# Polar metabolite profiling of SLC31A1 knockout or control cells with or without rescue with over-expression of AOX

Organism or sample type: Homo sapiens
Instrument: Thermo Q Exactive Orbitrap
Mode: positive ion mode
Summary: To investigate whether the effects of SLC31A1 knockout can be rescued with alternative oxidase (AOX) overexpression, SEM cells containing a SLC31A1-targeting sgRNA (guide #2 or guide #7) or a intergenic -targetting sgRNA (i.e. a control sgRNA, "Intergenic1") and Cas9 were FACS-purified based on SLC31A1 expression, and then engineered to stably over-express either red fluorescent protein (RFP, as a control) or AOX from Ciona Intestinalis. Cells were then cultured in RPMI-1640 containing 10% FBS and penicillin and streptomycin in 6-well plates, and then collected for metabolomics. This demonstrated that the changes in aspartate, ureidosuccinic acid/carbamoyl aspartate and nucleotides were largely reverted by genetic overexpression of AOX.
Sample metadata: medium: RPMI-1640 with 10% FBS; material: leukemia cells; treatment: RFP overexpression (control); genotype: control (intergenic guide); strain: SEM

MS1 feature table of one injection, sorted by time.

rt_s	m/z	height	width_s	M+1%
137	302.195	9.8e4	9	-
137	818.636	9.1e4	19	-
137	286.248	8.4e4	15	-
137	484.036	6.7e4	6	-
137	721.502	6.4e4	84	-
137	191.164	6.3e4	9	-
137	870.687	5.9e4	45	-
137	185.117	5.2e4	15	-
137	798.534	5.1e4	20	-
138	198.149	2.4e5	11	-
138	238.082	1.6e5	11	-
138	528.180	1.5e5	9	-
138	365.007	1.4e5	9	-
138	174.149	1.3e5	33	-
138	367.004	1.1e5	9	-
138	216.159	1.0e5	12	-
138	329.170	8.4e4	11	-
138	242.175	7.0e4	33	-
138	241.170	6.5e4	15	-
138	114.037	5.6e4	18	-
138	255.159	5.1e4	11	-
140	373.060	6.7e4	14	-
140	348.064	6.5e4	42	-
140	139.075	5.6e4	26	-
140	186.113	5.5e4	51	-
140	156.102	5.1e4	74	-
140	135.117	4.0e4	14	-
141	393.158	1.7e5	18	-
141	352.131	1.5e5	48	-
141	183.102	7.9e4	49	-
141	152.107	4.6e4	80	-
143	180.102	1.4e5	38	-
143	164.067	7.4e4	87	-
143	725.554	6.5e4	15	-
143	136.076	6.4e4	51	-
143	158.096	4.7e4	18	-
144	196.126	3.1e5	35	-
144	357.087	2.5e5	20	-
144	177.112	1.1e5	32	-
144	437.046	7.0e4	35	-
146	208.016	2.0e5	17	-
146	517.121	6.3e4	18	-
146	160.133	6.1e4	75	-
146	75.055	4.2e4	50	-
146	309.986	4.1e4	17	-
147	121.076	1.7e5	30	-
147	210.013	6.6e4	24	-
147	136.112	5.7e4	69	-
147	154.044	5.2e4	62	-
147	164.074	4.9e4	11	-
147	151.087	4.7e4	35	-
147	802.662	4.6e4	14	-
147	184.170	4.3e4	12	-
147	148.061	3.4e4	9	-
147	141.091	3.3e4	6	-
149	193.144	2.3e5	36	-
149	172.133	2.2e5	77	-
149	168.085	1.7e5	33	-
149	332.330	1.2e5	47	-
149	156.138	8.8e4	65	-
149	181.026	8.5e4	30	-
149	210.170	5.8e4	17	-
149	203.062	4.6e4	69	-
149	135.102	4.5e4	12	-
149	195.088	4.5e4	42	-
149	219.113	4.5e4	11	-
149	327.200	3.8e4	11	-
150	86.060	6.4e4	75	-
150	160.076	5.5e4	24	-
150	202.086	5.4e4	9	-
150	202.144	4.7e4	42	-
150	247.088	4.6e4	66	-
152	129.102	9.6e4	103	-
152	184.133	6.1e4	39	-
152	451.062	5.1e4	21	-
152	213.168	4.9e4	15	-
152	433.030	4.5e4	12	-
152	294.116	4.1e4	15	-
152	168.102	3.4e4	41	-
153	268.960	2.8e5	30	-
153	568.990	9.6e4	30	-
153	209.138	6.5e4	35	-
153	284.934	6.3e4	35	-
153	243.099	5.4e4	18	-
153	237.196	5.4e4	51	-
153	446.055	5.4e4	11	-
153	400.241	4.5e4	14	-
153	154.123	4.4e4	15	-
153	301.204	4.4e4	8	-
153	228.159	4.2e4	15	-
155	234.077	9.8e4	41	-
155	216.123	5.3e4	45	-
155	173.129	4.4e4	27	-
155	223.035	4.4e4	9	-
155	346.215	4.0e4	17	-
155	170.154	3.9e4	9	-
155	190.144	3.2e4	14	-
156	366.074	1.7e5	36	20
156	196.097	1.5e5	35	-
156	89.060	1.2e5	32	-
156	227.175	4.7e4	32	-
156	132.102	4.6e4	84	-
156	283.030	4.6e4	11	-
156	325.102	4.4e4	14	-
156	370.044	3.7e4	24	-
158	240.069	4.2e4	9	-
158	257.179	3.8e4	9	-
158	323.087	3.7e4	9	-
159	133.086	1.4e5	38	-
159	229.154	9.3e4	53	-
159	444.378	7.1e4	89	-
159	761.985	6.8e4	23	-
159	162.009	4.5e4	18	-
159	157.134	3.6e4	15	-
159	255.207	3.6e4	26	-
161	146.980	3.8e5	29	-
161	298.096	1.3e5	32	-
161	212.055	1.3e5	17	-
161	100.076	1.3e5	44	-
161	197.045	7.0e4	18	-
161	233.915	6.1e4	14	-
161	206.139	4.6e4	36	-
161	840.566	3.5e4	23	-
161	124.039	3.3e4	24	-
162	212.149	3.3e5	33	-
162	468.973	8.9e4	60	-
162	190.098	7.3e4	51	-
162	228.087	6.8e4	48	-
162	103.955	6.6e4	18	-
162	174.112	6.6e4	42	-
162	235.913	6.3e4	12	-
162	314.180	5.2e4	36	-
162	349.109	4.8e4	35	-
162	124.076	4.7e4	68	-
162	197.127	4.7e4	8	-
162	726.534	4.0e4	24	-
162	377.165	3.3e4	14	-
164	139.087	2.2e5	35	-
164	475.073	9.4e4	21	-
164	84.620	8.2e4	39	-
164	870.988	6.7e4	14	-
164	462.966	6.0e4	18	-
164	142.086	5.3e4	65	-
164	238.128	4.7e4	27	-
164	254.108	4.4e4	23	-
164	326.253	4.3e4	51	-
164	272.186	3.9e4	14	-
164	105.033	3.4e4	17	-
164	777.553	3.2e4	6	-
164	207.017	3.1e4	14	-
165	208.154	2.1e5	35	-
165	102.055	1.9e5	54	-
165	446.992	1.5e5	15	-
165	169.097	1.4e5	39	-
165	157.170	7.4e4	51	-
165	140.071	6.9e4	45	-
165	435.315	4.2e4	33	-
165	401.070	4.0e4	11	-
167	166.097	3.1e5	38	-
167	134.081	2.3e5	15	-
167	149.071	2.0e5	36	-
167	355.063	1.0e5	45	-
167	537.021	6.1e4	27	-
167	222.053	5.6e4	29	-
167	352.159	5.4e4	26	-
167	145.986	5.0e4	21	-
167	475.011	4.9e4	54	-
167	324.083	3.5e4	12	-
167	882.599	3.1e4	9	-
168	113.107	6.1e4	72	-
168	200.055	5.1e4	14	-
168	858.591	3.7e4	21	-
168	843.657	3.3e4	17	-
168	214.107	3.1e4	21	-
168	757.548	3.1e4	8	-
170	273.060	1.6e5	15	-
170	256.093	1.2e5	33	-
170	172.097	1.0e5	44	-
170	248.078	6.0e4	14	-
170	90.055	5.5e4	36	-
170	227.055	4.5e4	45	-
170	196.060	4.0e4	9	-
170	256.227	3.4e4	11	-
170	343.153	3.1e4	14	-
171	104.071	3.4e5	68	-
171	170.118	2.6e5	29	-
171	304.299	2.6e5	38	26
171	202.180	9.7e4	39	-
171	297.107	8.9e4	36	-
171	473.263	6.1e4	20	-
171	432.236	4.8e4	35	-
171	159.113	3.5e4	17	-
171	293.195	3.5e4	29	-
171	281.139	3.4e4	9	-
173	120.066	1.6e5	72	-
173	188.128	1.2e5	20	-
173	504.887	5.8e4	12	-
173	264.159	4.4e4	20	-
173	218.081	3.5e4	11	-
173	399.063	3.1e4	18	-
